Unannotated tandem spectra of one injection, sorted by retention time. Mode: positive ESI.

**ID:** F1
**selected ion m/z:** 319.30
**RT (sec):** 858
122.954 <25>, 145.186 <15>, 151.127 <31>, 156.003 <18>, 168.107 <14>, 173.112 <36>, 174.158 <17>, 186.915 <25>, 188.006 <77>, 191.058 <20>,
192.018 <19>, 196.159 <44>, 202.989 <66>, 204.893 <27>, 207.116 <31>, 215.239 <50>, 217.162 <13>, 218.240 <42>, 219.191 <31>, 220.071 <27>,
235.980 <21>, 237.981 <31>, 244.025 <13>, 250.101 <20>, 252.109 <23>, 255.093 <26>, 256.120 <17>, 256.909 <14>, 259.040 <98>, 260.924 <100>,
274.240 <15>, 275.125 <17>, 290.216 <16>, 301.264 <62>, 302.088 <80>, 303.272 <17>

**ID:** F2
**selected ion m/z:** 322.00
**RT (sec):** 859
106.871 <6>, 111.906 <8>, 124.078 <13>, 133.116 <14>, 148.959 <68>, 150.031 <24>, 163.081 <10>, 177.063 <9>, 190.997 <50>, 209.130 <10>,
218.816 <19>, 232.113 <10>, 242.271 <36>, 250.135 <4>, 251.175 <23>, 260.789 <6>, 265.020 <9>, 267.069 <19>, 272.218 <12>, 275.153 <10>,
276.294 <23>, 289.047 <59>, 293.026 <50>, 293.690 <41>, 299.216 <27>, 303.331 <100>, 304.014 <22>, 305.314 <88>

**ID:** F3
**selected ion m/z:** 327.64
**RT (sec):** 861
131.068 <4>, 152.993 <4>, 165.119 <4>, 171.017 <9>, 174.943 <15>, 182.991 <4>, 186.994 <2>, 188.972 <3>, 198.214 <3>, 202.116 <4>,
215.231 <17>, 216.058 <4>, 229.267 <3>, 230.238 <2>, 233.129 <21>, 238.994 <5>, 251.027 <100>, 251.949 <2>, 253.296 <2>, 256.081 <2>,
259.178 <4>, 266.165 <7>, 272.237 <3>, 282.998 <5>, 285.054 <2>, 288.902 <8>, 291.248 <9>, 292.338 <4>, 293.238 <2>, 309.222 <15>,
310.191 <4>

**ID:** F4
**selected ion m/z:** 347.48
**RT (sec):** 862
132.853 <13>, 153.047 <5>, 160.844 <12>, 164.147 <34>, 165.040 <4>, 173.217 <11>, 207.000 <6>, 215.109 <41>, 217.839 <4>, 220.972 <4>,
233.259 <29>, 241.230 <23>, 243.171 <7>, 245.311 <23>, 254.196 <11>, 255.156 <6>, 259.158 <45>, 267.337 <6>, 277.181 <16>, 279.183 <14>,
289.363 <24>, 300.097 <21>, 302.184 <35>, 303.154 <19>, 304.170 <8>, 305.378 <30>, 313.195 <17>, 319.816 <14>, 329.359 <100>, 330.017 <44>

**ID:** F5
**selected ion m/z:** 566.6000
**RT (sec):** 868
260.748 <17>, 277.158 <23>, 335.060 <20>, 351.172 <20>, 375.874 <27>, 377.769 <17>, 389.436 <25>, 403.406 <33>, 404.294 <26>, 416.092 <30>,
417.964 <31>, 419.735 <19>, 441.099 <34>, 447.766 <17>, 454.489 <20>, 465.031 <36>, 482.015 <37>, 483.022 <43>, 483.848 <24>, 490.146 <41>,
493.111 <49>, 493.993 <30>, 497.863 <16>, 499.359 <22>, 505.429 <29>, 506.596 <42>, 507.516 <100>, 508.350 <41>, 509.701 <52>, 520.576 <21>,
531.406 <27>, 532.289 <26>, 534.392 <18>, 535.316 <19>, 547.453 <44>, 549.269 <33>

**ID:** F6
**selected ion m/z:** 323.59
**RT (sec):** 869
104.060 <17>, 108.891 <19>, 112.899 <17>, 142.987 <8>, 151.090 <21>, 170.111 <8>, 171.132 <17>, 176.883 <38>, 182.140 <10>, 193.070 <9>,
203.027 <13>, 207.145 <29>, 212.930 <14>, 221.244 <7>, 223.212 <10>, 224.990 <6>, 231.138 <56>, 234.113 <20>, 237.241 <10>, 246.928 <10>,
248.211 <32>, 249.211 <22>, 250.189 <43>, 251.014 <47>, 263.820 <18>, 265.130 <34>, 277.095 <39>, 278.212 <11>, 280.112 <6>, 281.200 <14>,
287.067 <29>, 296.261 <52>, 296.918 <8>, 303.065 <13>, 305.304 <100>, 306.324 <16>

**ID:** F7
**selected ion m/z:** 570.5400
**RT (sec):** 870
378.075 <40>, 379.967 <33>, 394.036 <20>, 406.257 <17>, 408.137 <19>, 424.011 <16>, 445.290 <28>, 446.342 <20>, 469.227 <20>, 471.069 <17>,
481.412 <24>, 485.914 <16>, 494.892 <28>, 495.873 <48>, 496.949 <39>, 498.065 <21>, 499.302 <16>, 501.915 <30>, 503.066 <31>, 509.399 <40>,
510.125 <49>, 511.143 <78>, 512.089 <38>, 512.966 <24>, 523.146 <40>, 524.176 <39>, 525.075 <20>, 525.993 <26>, 527.161 <45>, 528.093 <18>,
542.276 <27>, 543.177 <100>, 551.368 <19>, 552.028 <66>, 552.938 <39>, 553.985 <22>

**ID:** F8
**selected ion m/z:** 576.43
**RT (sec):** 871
208.115 <8>, 321.184 <12>, 384.917 <17>, 414.158 <7>, 419.079 <7>, 429.082 <7>, 430.127 <12>, 431.169 <7>, 451.230 <11>, 463.135 <8>,
464.066 <6>, 465.055 <8>, 485.750 <6>, 491.826 <12>, 493.005 <7>, 494.086 <8>, 502.234 <14>, 503.313 <9>, 508.082 <17>, 508.996 <6>,
515.497 <13>, 516.200 <41>, 517.190 <100>, 518.093 <24>, 529.214 <14>, 530.093 <28>, 531.075 <21>, 532.039 <21>, 533.165 <13>, 544.280 <19>,
545.373 <7>, 548.265 <22>, 549.389 <13>, 557.014 <16>, 558.095 <19>, 559.042 <20>

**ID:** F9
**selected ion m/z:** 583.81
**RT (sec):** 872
238.099 <34>, 378.030 <23>, 392.161 <19>, 393.171 <26>, 394.096 <100>, 415.047 <8>, 416.123 <10>, 420.148 <8>, 421.042 <11>, 437.177 <17>,
445.124 <6>, 458.125 <8>, 459.290 <11>, 460.305 <11>, 468.814 <7>, 472.211 <6>, 481.303 <6>, 495.340 <7>, 510.170 <8>, 512.108 <8>,
514.935 <15>, 516.068 <12>, 522.237 <8>, 523.116 <13>, 524.071 <41>, 525.092 <28>, 537.120 <14>, 538.174 <19>, 539.331 <26>, 540.169 <8>,
540.979 <14>, 552.202 <6>, 557.314 <8>, 565.085 <30>, 566.064 <48>, 567.026 <35>

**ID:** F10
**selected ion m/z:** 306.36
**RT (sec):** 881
92.899 <9>, 122.850 <7>, 151.136 <12>, 164.067 <19>, 178.952 <9>, 195.138 <4>, 212.252 <10>, 214.133 <16>, 217.055 <32>, 230.036 <7>,
234.229 <5>, 234.995 <7>, 236.979 <7>, 246.262 <5>, 250.130 <8>, 255.288 <17>, 259.147 <6>, 263.222 <13>, 265.144 <18>, 269.319 <27>,
270.100 <31>, 274.108 <12>, 276.897 <13>, 287.223 <45>, 289.340 <100>

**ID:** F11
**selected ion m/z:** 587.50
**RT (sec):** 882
241.087 <5>, 245.012 <9>, 305.239 <100>, 317.265 <10>, 351.130 <10>, 359.235 <7>, 396.025 <19>, 402.312 <5>, 405.164 <4>, 406.949 <15>,
414.218 <7>, 423.281 <6>, 430.244 <8>, 431.307 <16>, 462.306 <77>, 463.039 <5>, 483.512 <6>, 492.184 <13>, 512.182 <4>, 514.037 <9>,
514.871 <23>, 516.363 <28>, 527.065 <35>, 529.147 <25>, 530.883 <8>, 540.102 <16>, 541.303 <14>, 543.243 <17>, 544.649 <16>, 552.525 <5>,
554.371 <8>, 555.375 <10>, 557.367 <5>, 558.853 <20>, 560.370 <13>, 569.596 <6>

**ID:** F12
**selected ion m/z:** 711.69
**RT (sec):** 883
278.342 <11>, 295.141 <16>, 363.317 <15>, 367.226 <8>, 392.109 <10>, 424.247 <15>, 430.289 <100>, 447.508 <17>, 454.395 <17>, 460.280 <16>,
485.491 <34>, 500.198 <21>, 505.979 <70>, 519.191 <8>, 538.927 <19>, 541.734 <9>, 547.962 <10>, 554.867 <8>, 555.587 <20>, 562.320 <17>,
586.224 <12>, 587.338 <65>, 608.291 <9>, 629.200 <23>, 638.470 <17>, 641.837 <66>, 644.901 <10>, 651.381 <35>, 653.564 <15>, 666.352 <47>,
667.602 <31>, 680.438 <34>, 682.304 <89>, 683.629 <14>, 685.268 <73>, 692.263 <16>

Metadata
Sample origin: Mus musculus
Instrument: LTQ FT
Study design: Mouse embryo tissue sections at embryonic day 12.5 or 15.5 were analysed by nanoDESI mass spectrometry with data-dependent MS/MS. Different embryonic regions (spinal cord, motor pool, limb, abdomen, trunk) and solvents were sampled, covering phospholipids and small metabolites.
This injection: material: spinal cord tissue section
Dataset: mouse embryo tissue section nanoDESI data dependent collection
